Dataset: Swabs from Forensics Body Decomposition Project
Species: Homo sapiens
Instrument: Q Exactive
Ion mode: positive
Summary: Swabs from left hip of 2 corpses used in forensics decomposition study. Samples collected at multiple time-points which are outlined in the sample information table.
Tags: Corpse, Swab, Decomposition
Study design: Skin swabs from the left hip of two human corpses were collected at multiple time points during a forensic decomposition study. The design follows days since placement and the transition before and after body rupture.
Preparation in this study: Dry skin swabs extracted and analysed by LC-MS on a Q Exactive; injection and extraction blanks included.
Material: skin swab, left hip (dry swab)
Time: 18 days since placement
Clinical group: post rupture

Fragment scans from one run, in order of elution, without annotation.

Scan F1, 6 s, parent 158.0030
78.9976;6 81.0704;3 83.0507;2 83.0869;3 88.9699;5 90.9482;10 95.0868;2 97.0080;34
97.1026;2 105.9364;2 106.9923;39 107.9507;4 108.9587;3 113.0725;2 113.1089;2 113.9639;16
114.0552;4 116.0708;10 117.9608;3 125.0027;100 125.9612;8 128.9508;27 131.9744;13 135.9454;16
146.9613;22 149.9850;4 153.9559;12 158.0048;2

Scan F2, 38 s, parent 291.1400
84.0821;3 86.0978;7 118.0880;2 121.0666;2 132.1019;3 133.0172;11 136.0756;2 150.9706;2
151.0278;7 163.0282;2 173.1284;5 177.0434;20 195.0537;5 201.1262;2 203.0589;3 207.0544;4
221.0695;14 232.1542;3 247.0485;23 247.0858;2 249.0459;3 256.1218;2 259.1653;4 265.0596;13
273.0942;8 273.1820;3 274.1676;2 291.1408;100

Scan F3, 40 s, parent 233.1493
75.0640;11 81.0706;10 84.0458;11 84.0813;13 85.0289;96 86.0969;80 87.0445;30 87.1003;9
89.0602;24 95.0860;15 101.0724;10 103.0393;47 113.0612;10 114.0553;11 128.1071;10 131.0702;14
132.1019;100 133.0875;9 156.1019;11 170.1174;16 173.0808;21 174.1125;18 187.1439;63 210.9976;9
215.0923;19 215.1424;24 216.1260;11 216.1627;15

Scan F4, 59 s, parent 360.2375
84.0460;3 84.0823;4 86.0980;23 89.0612;5 101.0721;2 105.0716;80 106.0749;8 110.0731;8
116.0725;4 118.0880;2 122.0983;100 123.1017;9 129.1039;3 132.1039;7 133.0862;5 140.0710;4
156.0790;7 158.0929;4 175.1217;6 187.1476;3 199.1840;3 230.1173;3 239.1488;8 288.2039;4
314.0653;2 316.2043;7 317.2043;2 343.1983;3

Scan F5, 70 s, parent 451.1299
86.0975;1 89.0601;15 118.0873;1 120.0824;4 125.0000;13 133.0859;8 136.0763;1 140.0683;6
169.0277;5 188.0720;2 200.1038;1 327.1442;3 331.1767;2 349.1830;76 350.1860;16 351.1921;1
371.1681;1 451.1304;100

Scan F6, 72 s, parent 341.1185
84.0818;1 86.0615;1 86.0978;1 95.0617;1 103.0405;1 114.0666;2 116.0723;1 140.0703;1
151.0342;1 165.0523;1 209.0794;1 219.0190;1 237.0308;1 239.0863;3 245.1523;1 273.1314;1
301.1254;3 341.1182;100

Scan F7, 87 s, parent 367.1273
84.0821;1 86.0969;2 114.0664;1 120.0822;1 140.0698;1 163.0277;6 189.0433;5 207.0538;14
208.0602;1 225.0676;1 233.0475;1 233.0693;21 234.0727;2 251.0799;14 252.0836;2 259.0893;2
277.0675;2 277.0955;30 278.0985;4 321.1216;100 322.1250;16 323.1281;2

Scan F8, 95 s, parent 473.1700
84.0446;1 84.0806;1 86.0969;6 116.0701;1 129.1016;2 131.0846;2 140.0685;2 144.0802;2
190.1428;2 201.1225;2 228.1335;1 229.1176;1 287.1454;3 305.1575;1 313.1617;2 323.0849;2
331.1729;4 367.1126;3 375.1980;13 376.2029;3 393.2090;100 394.2125;21 395.2145;2 411.1380;2
455.1648;27 456.1684;6 473.1754;97

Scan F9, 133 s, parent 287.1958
82.0657;4 83.0860;6 84.0813;7 85.0401;28 86.0969;67 87.1001;4 95.0859;4 116.0707;4
128.0706;24 146.0809;5 156.1018;9 157.0606;4 174.0759;36 178.0858;3 213.0431;8 223.1801;9
224.1635;4 225.1236;5 231.0537;20 242.1736;8 243.1310;6 249.0642;6 251.1379;5 251.1744;8
269.1486;5 269.1848;15 270.1653;4 287.1952;100

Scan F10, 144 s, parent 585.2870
86.0978;1 526.2904;1 527.2905;1 585.2885;100

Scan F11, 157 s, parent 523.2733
86.0970;1 89.0602;2 133.0858;1 135.0110;1 463.2514;2 523.2726;100

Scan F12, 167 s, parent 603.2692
89.0601;1 227.0583;15 228.0616;1 245.0694;83 246.0727;9 263.0799;56 264.0833;5 397.1529;1
415.1635;100 416.1668;23 417.1677;3

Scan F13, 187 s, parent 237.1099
81.0704;2 84.0813;2 86.0970;2 89.0602;1 91.0546;1 93.0703;2 95.0496;1 95.0859;2
103.0546;2 107.0857;1 120.0809;100 121.0843;21 123.0554;2 131.0493;2 133.1010;1 149.0596;2
164.1071;2 166.0861;50 167.0896;13 168.0915;1 175.1114;1 190.1224;3 193.1216;2 220.1331;2
220.1688;3 221.0662;1 221.1313;2 237.1094;63

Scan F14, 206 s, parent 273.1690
79.0548;12 81.0704;20 83.0860;12 93.0703;24 95.0859;25 97.0652;24 105.0702;10 107.0858;27
109.1014;12 111.0807;10 111.1170;10 119.0856;10 121.1013;11 133.1012;9 135.1168;100 136.1201;13
145.1010;11 151.0753;8 153.1273;62 154.1310;8 163.1115;12 181.1221;7 199.1325;11 217.1432;87
218.1465;13 238.1799;8 256.1896;10 273.1683;79

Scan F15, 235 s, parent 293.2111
79.0547;36 81.0704;58 83.0860;28 91.0546;27 93.0702;54 95.0495;31 95.0859;77 97.1015;25
99.0807;27 105.0701;100 106.0734;23 107.0857;42 109.1013;47 119.0856;37 121.1012;35 123.0805;21
125.0961;26 133.1011;32 135.1167;26 137.0959;43 145.1010;21 147.1166;25 151.1115;67 163.1115;27
275.2010;62 276.2007;24 277.2160;60 293.2095;72

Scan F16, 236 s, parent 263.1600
79.0547;11 81.0704;21 86.0969;100 91.0546;11 93.0702;11 95.0859;14 105.0701;58 107.0857;14
109.1014;6 117.0700;8 119.0856;12 120.0809;33 121.1012;10 131.0855;9 132.1018;75 133.1005;7
135.0803;10 147.0802;6 149.0959;7 161.0959;7 166.0860;22 199.1479;24 217.1584;18 218.1529;12
227.1427;10 245.1532;39 246.1567;9 263.1636;77

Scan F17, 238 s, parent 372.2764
84.0813;1 98.0968;2 140.1432;11 141.1468;1 158.1173;1 172.1329;2 186.1487;100 187.1520;13
198.1485;2 244.1540;4 372.2743;2

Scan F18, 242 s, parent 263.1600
79.0548;5 81.0704;6 91.0546;4 93.0703;10 95.0859;6 99.0808;7 105.0702;4 107.0858;6
109.1014;3 117.0701;4 119.0857;3 120.0809;100 121.0649;17 121.0841;5 121.1012;5 131.0855;4
133.1011;3 135.1167;3 137.0960;2 139.0753;2 149.0596;3 166.0861;73 167.0896;5 199.1480;4
214.2163;3 217.1586;3 245.1532;4 263.1640;11

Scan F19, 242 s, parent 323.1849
79.0548;18 81.0704;34 83.0861;17 91.0547;16 93.0703;28 95.0860;32 105.0702;18 107.0859;22
109.1014;24 119.0858;21 121.0650;16 121.1013;23 125.0962;20 131.0856;16 133.1012;19 135.0805;13
135.1168;15 137.0961;18 145.1012;14 149.0961;13 161.0959;13 259.1689;24 277.1844;13 287.1634;23
289.1853;27 305.1740;48 306.2119;14 323.1832;100

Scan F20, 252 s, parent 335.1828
79.0548;43 81.0704;100 83.0861;46 91.0556;45 93.0703;72 95.0859;83 105.0701;97 107.0857;54
109.1014;64 119.0871;47 120.0810;34 121.0649;99 121.1012;45 130.0667;35 131.0872;43 133.1013;42
135.1169;34 145.1030;50 147.1169;34 176.0704;91 288.1958;42 299.1997;47 301.2211;35 316.1962;35
317.2106;99 318.2143;50 318.2480;66 319.2395;57

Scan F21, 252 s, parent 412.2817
81.0704;2 86.0969;2 91.0547;2 93.0703;4 95.0496;1 95.0859;2 105.0701;1 117.0655;2
121.0649;48 122.0682;4 130.0497;1 182.1902;29 200.1643;3 214.1800;2 228.1956;100 240.1954;9
241.1985;1 256.1539;2 257.1859;2 270.1697;4 274.2161;6 275.2209;1 286.2010;4 292.2267;37
293.2302;9 300.2164;1 396.2228;1 412.2828;66

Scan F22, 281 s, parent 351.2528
79.0548;44 81.0704;100 83.0861;32 91.0546;40 93.0703;82 95.0859;90 97.1015;23 99.0808;32
105.0702;54 107.0858;63 109.1015;47 119.0857;60 121.1013;52 131.0856;22 133.1012;52 135.1168;46
145.1011;21 147.1167;60 149.1324;32 151.1117;22 161.1324;62 171.1166;20 175.1480;34 231.2103;24
241.1946;28 259.2053;67 277.2159;53 279.1559;30

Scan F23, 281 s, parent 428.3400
81.0704;2 86.0969;11 93.0703;1 95.0859;4 97.1015;2 105.0702;2 107.0858;1 109.1013;1
121.1012;2 130.0862;2 132.1019;1 140.1068;3 158.1174;2 159.1016;2 208.1694;5 226.1799;50
227.1832;8 240.1955;1 254.1746;3 272.1853;100 273.1886;19 274.1907;1 286.2007;2 290.2107;2
308.2217;2 319.2262;1 382.3311;3 428.3387;5

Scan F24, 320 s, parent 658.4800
79.0548;2 81.0704;4 85.1017;2 87.0445;4 89.0602;20 91.0547;2 93.0703;2 95.0859;4
105.0701;2 107.0858;2 109.1014;2 117.0700;2 119.0857;2 121.1013;2 129.0699;2 130.1590;4
131.0854;2 133.0859;13 145.1010;2 157.1010;2 159.1164;2 169.1009;2 177.1121;4 183.1167;2
227.2003;100 228.2036;17 239.1791;4 271.2266;1

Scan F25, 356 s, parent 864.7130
81.0705;1 87.0445;1 89.0602;1 95.0859;1 255.2314;16 256.2351;3 283.2627;100 284.2660;20
311.2939;16 312.2973;3 864.7135;3

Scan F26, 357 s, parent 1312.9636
81.0712;9 87.0455;7 89.0605;2 91.0553;2 95.0867;4 97.0657;4 99.0819;12 101.0976;6
105.0714;2 115.0770;25 117.0912;100 121.1025;3 133.0867;2 133.1027;2 145.1034;2 157.1241;2
175.1329;38 176.1378;2 197.1629;2 233.1782;11 234.1816;2 291.2211;3 425.7243;2 447.3558;8
448.3599;2 733.8008;2 782.1505;2 1148.2985;2

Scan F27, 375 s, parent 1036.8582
81.0705;3 83.0860;2 85.1015;2 87.0443;1 89.0601;4 93.0700;1 95.0859;3 97.1017;2
98.9845;8 109.1017;2 111.1168;1 121.1012;2 133.0858;2 283.2630;14 284.2666;2 311.2940;100
312.2973;20 313.3003;1 339.3254;94 340.3288;20 341.3318;1 355.3216;1 367.3568;10 368.3599;3
1036.8639;4

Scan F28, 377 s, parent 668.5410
79.0557;21 81.0714;66 83.0870;44 93.0715;38 95.0872;77 97.1028;35 107.0873;28 109.1029;69
119.0873;17 121.1031;41 123.1187;16 133.1030;15 135.1188;33 147.1189;16 149.1348;21 259.2054;16
277.2159;24 283.2631;37 311.3004;15 337.2734;16 339.2890;100 340.2924;31 351.2599;21 493.3881;58
494.3913;24 615.4975;26 616.4993;17 632.5693;22

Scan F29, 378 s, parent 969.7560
95.0859;1 311.2941;4 312.2974;7 313.3005;5 314.3029;2 685.4849;3 686.4894;1 969.7565;100

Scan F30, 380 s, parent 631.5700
79.0557;13 81.0713;53 83.0870;48 85.1027;7 91.0557;5 93.0714;22 95.0871;64 97.1028;35
99.0820;6 107.0872;14 109.1029;36 111.1185;14 121.1030;34 123.1186;15 135.1188;27 137.1344;7
149.1348;11 163.1507;5 264.2734;15 265.2566;6 265.2771;5 277.2215;11 293.2166;10 293.2893;9
339.2888;13 447.3469;7 615.4957;8 631.5660;100
